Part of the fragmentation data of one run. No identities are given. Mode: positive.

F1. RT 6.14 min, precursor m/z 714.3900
x=714.312 y=1 / x=714.336 y=1 / x=714.400 y=100 / x=714.462 y=3 / x=714.532 y=1

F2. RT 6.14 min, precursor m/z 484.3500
x=100.113 y=9 / x=166.123 y=15 / x=265.229 y=26 / x=266.213 y=100 / x=267.216 y=12 / x=283.239 y=61 / x=284.225 y=42 / x=285.226 y=7 / x=300.266 y=9 / x=301.252 y=14 / x=448.353 y=5 / x=449.357 y=4 / x=466.363 y=12 / x=467.351 y=5

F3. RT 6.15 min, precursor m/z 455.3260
x=119.086 y=10 / x=133.101 y=10 / x=135.115 y=11 / x=149.132 y=10 / x=175.151 y=10 / x=189.165 y=21 / x=203.184 y=10 / x=231.177 y=12 / x=249.186 y=11 / x=419.332 y=18 / x=425.344 y=38 / x=426.346 y=11 / x=437.342 y=100 / x=438.345 y=32

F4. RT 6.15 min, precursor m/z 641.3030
x=120.081 y=42 / x=146.060 y=24 / x=182.155 y=9 / x=210.149 y=37 / x=211.154 y=4 / x=233.095 y=5 / x=251.103 y=100 / x=252.106 y=8 / x=329.225 y=10 / x=355.204 y=6 / x=460.243 y=15

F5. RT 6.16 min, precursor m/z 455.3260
x=112.114 y=11 / x=119.087 y=11 / x=121.105 y=10 / x=135.117 y=9 / x=147.119 y=12 / x=149.132 y=9 / x=175.149 y=17 / x=189.168 y=11 / x=203.179 y=14 / x=249.180 y=15 / x=419.337 y=13 / x=425.341 y=17 / x=437.340 y=100 / x=438.349 y=28

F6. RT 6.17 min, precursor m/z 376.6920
x=72.080 y=44 / x=72.086 y=25 / x=112.112 y=25 / x=118.067 y=33 / x=146.060 y=94 / x=158.093 y=30 / x=175.119 y=74 / x=201.098 y=100 / x=249.196 y=28 / x=276.182 y=17 / x=295.245 y=17 / x=305.156 y=52 / x=305.170 y=20 / x=320.171 y=49

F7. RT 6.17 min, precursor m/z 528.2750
x=112.112 y=100 / x=113.116 y=5

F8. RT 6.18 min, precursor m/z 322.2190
x=101.071 y=15 / x=112.112 y=25 / x=136.114 y=5 / x=155.154 y=12 / x=167.154 y=26 / x=183.149 y=100 / x=184.152 y=7 / x=195.149 y=8 / x=222.161 y=3 / x=294.254 y=13 / x=294.267 y=3

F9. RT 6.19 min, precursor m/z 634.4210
x=89.060 y=72 / x=103.074 y=19 / x=133.084 y=52 / x=133.093 y=42 / x=147.102 y=100 / x=177.115 y=33 / x=191.128 y=34 / x=205.149 y=8 / x=235.153 y=17 / x=265.118 y=12 / x=297.730 y=13 / x=591.431 y=9 / x=626.328 y=8 / x=634.415 y=35

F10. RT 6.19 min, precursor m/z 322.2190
x=101.072 y=19 / x=112.114 y=24 / x=136.114 y=4 / x=155.153 y=11 / x=167.155 y=33 / x=183.150 y=100 / x=184.154 y=6 / x=195.151 y=7 / x=225.109 y=3 / x=294.254 y=15

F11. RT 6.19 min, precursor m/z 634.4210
x=89.058 y=67 / x=89.064 y=27 / x=101.061 y=20 / x=103.082 y=19 / x=133.085 y=100 / x=145.086 y=13 / x=147.098 y=39 / x=147.107 y=44 / x=177.110 y=25 / x=191.123 y=22 / x=191.133 y=38 / x=235.157 y=14 / x=249.174 y=18 / x=617.420 y=24

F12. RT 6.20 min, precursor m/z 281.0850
x=119.088 y=25 / x=121.027 y=13 / x=137.094 y=13 / x=137.100 y=17 / x=147.076 y=14 / x=147.125 y=14 / x=169.105 y=14 / x=172.115 y=49 / x=181.100 y=18 / x=188.116 y=15 / x=199.085 y=24 / x=199.093 y=20 / x=199.124 y=100 / x=223.160 y=23

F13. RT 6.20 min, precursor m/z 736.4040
x=736.330 y=1 / x=736.412 y=100 / x=736.476 y=1 / x=736.560 y=1

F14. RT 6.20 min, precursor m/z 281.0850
x=109.103 y=25 / x=112.076 y=19 / x=112.119 y=18 / x=119.085 y=40 / x=133.104 y=26 / x=136.091 y=21 / x=146.105 y=28 / x=172.115 y=56 / x=199.091 y=20 / x=199.125 y=100 / x=202.131 y=18 / x=207.087 y=18 / x=240.151 y=23 / x=252.071 y=20

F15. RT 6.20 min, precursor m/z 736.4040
x=736.348 y=2 / x=736.411 y=100 / x=736.497 y=1 / x=736.525 y=1 / x=736.575 y=1

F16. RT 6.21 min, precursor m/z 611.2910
x=120.081 y=39 / x=146.060 y=13 / x=182.154 y=15 / x=203.081 y=3 / x=210.149 y=44 / x=211.153 y=3 / x=221.092 y=100 / x=222.095 y=10 / x=329.223 y=7 / x=355.202 y=7 / x=430.233 y=8

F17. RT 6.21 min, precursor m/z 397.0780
x=100.113 y=11 / x=112.113 y=100 / x=114.056 y=23 / x=114.087 y=8 / x=114.092 y=9 / x=157.114 y=10 / x=196.137 y=38 / x=211.126 y=9 / x=213.162 y=28 / x=213.197 y=10 / x=215.083 y=8 / x=298.179 y=11 / x=315.178 y=22 / x=316.196 y=10

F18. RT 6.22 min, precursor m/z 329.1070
x=91.060 y=79 / x=105.069 y=64 / x=109.107 y=63 / x=120.077 y=97 / x=121.064 y=73 / x=141.071 y=65 / x=165.112 y=85 / x=182.165 y=99 / x=189.094 y=72 / x=220.146 y=76 / x=241.059 y=74 / x=248.099 y=100 / x=284.142 y=64 / x=289.147 y=86

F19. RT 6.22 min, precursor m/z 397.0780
x=83.085 y=7 / x=112.112 y=100 / x=112.118 y=29 / x=114.056 y=10 / x=114.097 y=24 / x=161.039 y=8 / x=196.134 y=13 / x=212.172 y=8 / x=213.159 y=16 / x=251.156 y=7 / x=283.248 y=7 / x=315.167 y=9 / x=323.235 y=7 / x=325.246 y=9

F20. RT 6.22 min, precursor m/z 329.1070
x=120.080 y=100 / x=120.088 y=60 / x=122.102 y=64 / x=133.071 y=40 / x=135.095 y=45 / x=135.122 y=61 / x=165.065 y=48 / x=200.095 y=41 / x=229.177 y=41 / x=231.125 y=37 / x=247.178 y=78 / x=248.163 y=48 / x=248.203 y=40 / x=289.147 y=43

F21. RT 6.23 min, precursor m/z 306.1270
x=93.071 y=6 / x=103.058 y=7 / x=107.085 y=5 / x=118.065 y=8 / x=119.049 y=7 / x=120.081 y=100 / x=123.045 y=8 / x=130.064 y=9 / x=132.082 y=17 / x=136.076 y=14 / x=146.058 y=5 / x=165.055 y=6 / x=182.154 y=8 / x=203.082 y=18

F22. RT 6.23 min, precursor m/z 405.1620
x=112.112 y=24 / x=205.134 y=15 / x=223.142 y=19 / x=305.223 y=100 / x=306.219 y=13 / x=323.215 y=21 / x=365.156 y=19

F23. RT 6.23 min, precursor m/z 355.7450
x=83.092 y=15 / x=100.112 y=63 / x=112.111 y=10 / x=114.091 y=100 / x=114.100 y=18 / x=121.100 y=15 / x=138.129 y=26 / x=166.122 y=48 / x=191.085 y=9 / x=209.165 y=9 / x=265.223 y=20 / x=266.210 y=23 / x=274.168 y=16 / x=283.234 y=9

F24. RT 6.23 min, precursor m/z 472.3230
x=59.048 y=21 / x=100.113 y=11 / x=101.061 y=13 / x=103.076 y=100 / x=112.110 y=25 / x=114.092 y=13 / x=117.091 y=27 / x=117.097 y=12 / x=118.072 y=15 / x=120.082 y=11 / x=146.055 y=33 / x=146.063 y=71 / x=147.101 y=11 / x=161.122 y=28

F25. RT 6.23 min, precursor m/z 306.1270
x=91.052 y=6 / x=93.071 y=7 / x=103.053 y=10 / x=107.084 y=7 / x=118.065 y=9 / x=119.049 y=9 / x=120.081 y=100 / x=123.045 y=8 / x=130.065 y=8 / x=132.081 y=19 / x=136.076 y=16 / x=182.157 y=10 / x=186.058 y=6 / x=203.083 y=15

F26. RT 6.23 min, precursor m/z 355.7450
x=100.108 y=19 / x=100.114 y=14 / x=112.111 y=23 / x=112.120 y=14 / x=114.092 y=100 / x=138.126 y=16 / x=166.124 y=56 / x=265.233 y=22 / x=266.207 y=16 / x=266.221 y=14 / x=266.234 y=14 / x=274.182 y=15 / x=275.178 y=28 / x=283.243 y=15

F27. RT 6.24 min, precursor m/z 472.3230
x=59.050 y=31 / x=89.059 y=22 / x=103.076 y=100 / x=112.114 y=47 / x=114.093 y=26 / x=115.074 y=14 / x=117.097 y=21 / x=118.064 y=18 / x=146.061 y=55 / x=146.069 y=22 / x=147.103 y=17 / x=161.118 y=33 / x=183.101 y=15 / x=390.217 y=18

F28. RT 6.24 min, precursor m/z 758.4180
x=757.905 y=1 / x=758.426 y=100 / x=758.509 y=2 / x=758.565 y=1

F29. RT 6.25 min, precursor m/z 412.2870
x=100.114 y=17 / x=114.091 y=100 / x=135.080 y=9 / x=138.127 y=8 / x=149.023 y=9 / x=166.122 y=12 / x=196.171 y=9 / x=210.151 y=13 / x=265.230 y=12 / x=266.214 y=14 / x=283.240 y=9 / x=331.203 y=17 / x=379.301 y=9 / x=412.290 y=24

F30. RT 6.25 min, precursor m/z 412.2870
x=100.114 y=22 / x=112.112 y=17 / x=114.092 y=100 / x=149.026 y=16 / x=155.130 y=8 / x=166.121 y=12 / x=189.053 y=9 / x=196.168 y=11 / x=207.067 y=8 / x=210.152 y=12 / x=265.226 y=10 / x=266.212 y=17 / x=331.201 y=12 / x=412.290 y=9

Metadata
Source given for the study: cover crops
Preparation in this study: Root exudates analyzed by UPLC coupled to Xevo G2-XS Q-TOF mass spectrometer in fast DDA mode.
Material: root exudate
Dataset: CoverCrop RootExudates LCMS/MS DDA
